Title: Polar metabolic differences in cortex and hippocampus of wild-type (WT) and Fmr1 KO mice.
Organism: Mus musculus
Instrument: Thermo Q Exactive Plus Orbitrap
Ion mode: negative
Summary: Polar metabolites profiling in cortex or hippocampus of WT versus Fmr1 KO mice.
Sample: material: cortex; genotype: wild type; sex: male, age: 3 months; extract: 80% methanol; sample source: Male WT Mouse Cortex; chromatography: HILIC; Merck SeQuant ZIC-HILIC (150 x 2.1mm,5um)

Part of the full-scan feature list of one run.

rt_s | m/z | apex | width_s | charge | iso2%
466 | 192.988 | 6.6e4 | 13 | - | -
466 | 208.934 | 5.9e4 | 10 | - | -
466 | 396.095 | 5.8e4 | 16 | - | -
466 | 490.050 | 4.3e4 | 13 | - | -
466 | 263.041 | 4.1e4 | 15 | - | -
466 | 355.105 | 1.2e5 | 10 | - | -
466 | 399.095 | 4.6e4 | 17 | - | -
468 | 73.792 | 2.0e5 | 20 | - | -
468 | 230.067 | 1.8e5 | 19 | - | -
468 | 599.195 | 5.6e4 | 12 | - | -
468 | 362.083 | 5.3e4 | 16 | - | -
468 | 73.791 | 5.1e4 | 17 | - | -
468 | 635.201 | 3.8e4 | 15 | - | -
469 | 189.087 | 3.9e5 | 16 | - | -
469 | 164.835 | 2.2e5 | 23 | - | -
469 | 420.082 | 1.8e5 | 11 | 1 | -
469 | 201.801 | 1.6e5 | 23 | - | -
469 | 80.964 | 1.4e5 | 26 | - | -
469 | 498.111 | 1.4e5 | 16 | - | -
469 | 381.085 | 1.2e5 | 17 | - | -
469 | 497.168 | 1.1e5 | 11 | - | -
469 | 193.815 | 9.8e4 | 11 | - | -
469 | 921.221 | 6.3e4 | 16 | - | -
469 | 264.055 | 5.7e4 | 15 | - | -
469 | 482.115 | 4.8e4 | 13 | - | -
469 | 246.098 | 4.2e4 | 22 | - | -
469 | 73.904 | 4.1e4 | 13 | - | -
469 | 371.137 | 1.1e5 | 14 | - | -
469 | 255.822 | 1.0e5 | 4 | - | -
469 | 257.819 | 9.6e4 | 3 | - | -
469 | 486.221 | 4.0e4 | 19 | - | -
469 | 259.816 | 3.9e4 | 3 | - | -
470 | 130.061 | 2.8e5 | 4 | - | -
470 | 107.035 | 2.4e5 | 6 | - | -
470 | 78.917 | 1.8e5 | 7 | - | -
470 | 80.915 | 1.8e5 | 7 | - | -
470 | 255.032 | 1.0e5 | 7 | - | -
470 | 91.029 | 7.1e4 | 10 | - | -
470 | 366.057 | 6.5e4 | 11 | - | -
470 | 105.045 | 5.7e4 | 10 | - | -
470 | 171.077 | 5.5e4 | 16 | - | -
470 | 175.061 | 5.2e4 | 10 | - | -
470 | 259.094 | 4.9e4 | 22 | - | -
470 | 152.534 | 4.1e4 | 13 | - | -
470 | 92.024 | 4.1e4 | 9 | - | -
471 | 291.092 | 1.2e5 | 13 | 1 | -
471 | 326.065 | 1.1e5 | 11 | 1 | -
471 | 499.167 | 9.2e4 | 11 | - | -
472 | 288.120 | 1.4e5 | 20 | 1 | -
472 | 429.142 | 1.3e5 | 13 | 1 | -
472 | 227.007 | 4.8e4 | 9 | - | -
472 | 518.136 | 4.7e4 | 14 | - | -
472 | 529.063 | 4.6e4 | 24 | - | -
472 | 372.012 | 4.2e4 | 10 | - | -
472 | 173.117 | 3.7e4 | 46 | - | -
472 | 565.202 | 2.1e5 | 13 | 1 | -
472 | 500.126 | 2.0e5 | 15 | 1 | -
472 | 248.071 | 5.5e4 | 15 | - | -
472 | 494.119 | 3.8e4 | 14 | - | -
473 | 132.867 | 1.6e5 | 24 | - | -
473 | 119.034 | 1.5e5 | 17 | - | -
473 | 245.078 | 1.3e5 | 13 | - | -
473 | 98.060 | 1.2e5 | 11 | - | -
473 | 209.030 | 9.4e4 | 33 | - | -
473 | 412.072 | 7.8e4 | 12 | - | -
473 | 162.957 | 5.8e4 | 72 | - | -
473 | 227.067 | 5.3e4 | 11 | - | -
473 | 94.924 | 5.2e4 | 11 | - | -
473 | 557.173 | 5.1e4 | 11 | - | -
473 | 370.014 | 4.7e4 | 9 | - | -
473 | 172.072 | 4.6e4 | 10 | - | -
473 | 428.145 | 4.2e4 | 14 | - | -
473 | 220.146 | 3.7e4 | 19 | - | -
473 | 190.050 | 3.7e4 | 10 | - | -
473 | 625.191 | 1.7e5 | 13 | 1 | -
473 | 555.173 | 7.0e4 | 9 | - | -
473 | 624.195 | 4.2e4 | 11 | - | -
475 | 170.045 | 3.7e5 | 14 | - | -
475 | 78.917 | 2.6e5 | 16 | - | -
475 | 83.012 | 1.6e5 | 21 | - | -
475 | 134.894 | 1.3e5 | 21 | - | -
475 | 321.001 | 1.3e5 | 13 | - | -
475 | 261.055 | 8.4e4 | 13 | - | -
475 | 344.076 | 5.2e4 | 7 | - | -
475 | 262.996 | 3.7e4 | 7 | - | -
475 | 556.169 | 2.4e5 | 11 | - | -
475 | 390.023 | 2.3e5 | 9 | - | -
475 | 487.148 | 1.2e5 | 14 | - | -
475 | 308.113 | 9.7e4 | 7 | - | -
475 | 356.059 | 6.5e4 | 19 | - | -
475 | 637.151 | 3.7e4 | 10 | - | -
476 | 134.046 | 3.6e5 | 11 | - | -
476 | 254.698 | 3.5e5 | 23 | - | -
476 | 112.987 | 3.5e5 | 20 | - | -
476 | 80.915 | 2.8e5 | 16 | - | -
476 | 383.052 | 2.5e5 | 28 | 2 | -
476 | 388.025 | 2.2e5 | 10 | - | -
476 | 149.044 | 1.1e5 | 21 | - | -
476 | 220.082 | 8.6e4 | 11 | - | -
476 | 134.864 | 8.6e4 | 24 | - | -
476 | 439.090 | 7.5e4 | 16 | - | -
476 | 234.696 | 6.7e4 | 7 | - | -
476 | 72.797 | 6.4e4 | 6 | - | -
476 | 346.126 | 6.1e4 | 13 | - | -
476 | 136.862 | 5.6e4 | 11 | - | -
476 | 332.558 | 5.2e4 | 14 | - | -
476 | 146.045 | 4.7e4 | 9 | - | -
476 | 245.007 | 4.4e4 | 4 | - | -
476 | 249.055 | 3.8e4 | 14 | - | -
476 | 271.960 | 3.8e4 | 5 | - | -
476 | 486.152 | 3.7e4 | 13 | - | -
477 | 228.009 | 3.4e5 | 28 | - | -
477 | 100.011 | 8.8e4 | 14 | - | -
477 | 92.927 | 7.3e4 | 19 | - | -
477 | 77.014 | 7.0e4 | 6 | - | -
477 | 725.162 | 6.4e4 | 11 | - | -
477 | 170.997 | 5.8e4 | 11 | - | -
477 | 112.011 | 5.2e4 | 21 | - | -
477 | 146.016 | 4.3e4 | 11 | - | -
478 | 281.081 | 2.5e5 | 17 | 1 | -
478 | 277.051 | 2.4e5 | 22 | - | -
478 | 253.131 | 2.4e5 | 17 | 1 | -
478 | 536.067 | 1.9e5 | 9 | 1 | -
478 | 368.037 | 1.7e5 | 13 | - | -
478 | 375.153 | 4.8e4 | 13 | - | -
478 | 587.143 | 4.4e4 | 10 | - | -
479 | 538.084 | 1.8e5 | 9 | 1 | -
479 | 319.003 | 1.5e5 | 10 | - | -
479 | 167.011 | 8.4e4 | 17 | - | -
479 | 345.847 | 8.0e4 | 4 | - | -
479 | 406.011 | 5.9e4 | 13 | - | -
479 | 230.019 | 5.8e4 | 7 | - | -
479 | 715.101 | 5.7e4 | 6 | - | -
479 | 113.023 | 5.0e4 | 17 | - | -
479 | 246.057 | 4.6e4 | 20 | - | -
479 | 252.935 | 4.1e4 | 7 | - | -
479 | 315.023 | 7.0e4 | 24 | - | -
480 | 152.995 | 3.4e5 | 20 | - | -
480 | 71.012 | 2.9e5 | 29 | - | -
480 | 239.077 | 2.0e5 | 21 | - | -
480 | 586.141 | 1.7e5 | 10 | - | -
480 | 428.110 | 1.5e5 | 17 | - | -
480 | 157.036 | 1.1e5 | 20 | - | -
480 | 345.996 | 6.4e4 | 9 | - | -
480 | 191.067 | 6.4e4 | 16 | - | -
480 | 278.054 | 4.8e4 | 11 | - | -
480 | 227.051 | 3.9e4 | 16 | - | -
480 | 273.947 | 3.7e4 | 10 | - | -
481 | 404.015 | 2.0e5 | 17 | - | -
481 | 425.036 | 8.7e4 | 24 | - | -
481 | 241.072 | 8.4e4 | 18 | - | -
481 | 450.030 | 6.3e4 | 13 | - | -
481 | 549.175 | 5.5e4 | 20 | - | -
481 | 467.056 | 4.5e4 | 27 | - | -
482 | 576.031 | 2.2e5 | 11 | 1 | 36
482 | 74.023 | 2.1e5 | 21 | - | -
482 | 130.050 | 1.4e5 | 7 | - | -
482 | 77.014 | 1.2e5 | 6 | - | -
482 | 78.955 | 1.0e5 | 25 | - | -
482 | 919.206 | 8.5e4 | 18 | - | -
482 | 119.053 | 8.4e4 | 13 | - | -
482 | 345.840 | 6.5e4 | 7 | - | -
482 | 73.568 | 6.4e4 | 6 | - | -
482 | 169.097 | 5.3e4 | 18 | - | -
482 | 138.019 | 5.0e4 | 9 | - | -
482 | 300.085 | 4.7e4 | 16 | - | -
482 | 142.050 | 4.2e4 | 17 | - | -
482 | 698.079 | 1.8e5 | 11 | 1 | 51
482 | 346.119 | 1.2e5 | 2 | - | -
482 | 347.081 | 6.1e4 | 6 | - | -
482 | 426.021 | 4.6e4 | 8 | - | -
483 | 128.034 | 3.7e5 | 13 | - | -
483 | 107.035 | 3.1e5 | 8 | - | -
483 | 172.009 | 2.6e5 | 26 | - | -
483 | 86.514 | 2.0e5 | 27 | - | -
483 | 145.050 | 1.3e5 | 16 | - | -
483 | 213.016 | 1.0e5 | 18 | - | -
483 | 345.851 | 9.5e4 | 6 | - | -
483 | 192.990 | 8.9e4 | 23 | - | -
483 | 227.015 | 7.5e4 | 12 | - | -
483 | 239.067 | 7.3e4 | 13 | - | -
483 | 276.057 | 7.1e4 | 23 | - | -
483 | 258.100 | 4.6e4 | 24 | - | -
483 | 680.245 | 4.2e4 | 13 | - | -
483 | 226.048 | 3.9e5 | 23 | - | -
483 | 443.121 | 5.0e4 | 11 | - | -
485 | 211.001 | 3.4e5 | 24 | - | -
485 | 605.164 | 1.2e5 | 14 | - | -
485 | 98.966 | 1.0e5 | 17 | - | -
485 | 256.050 | 9.6e4 | 25 | - | -
485 | 950.223 | 7.4e4 | 16 | - | -
485 | 423.141 | 5.6e4 | 8 | - | -
485 | 860.262 | 4.1e4 | 10 | - | -
485 | 542.059 | 1.8e5 | 27 | - | -
485 | 349.063 | 1.5e5 | 23 | - | -
485 | 346.267 | 1.1e5 | 9 | - | -
485 | 411.165 | 4.7e4 | 14 | - | -
486 | 130.050 | 2.6e5 | 4 | - | -
486 | 131.034 | 1.6e5 | 28 | - | -
486 | 83.012 | 1.6e5 | 21 | - | -
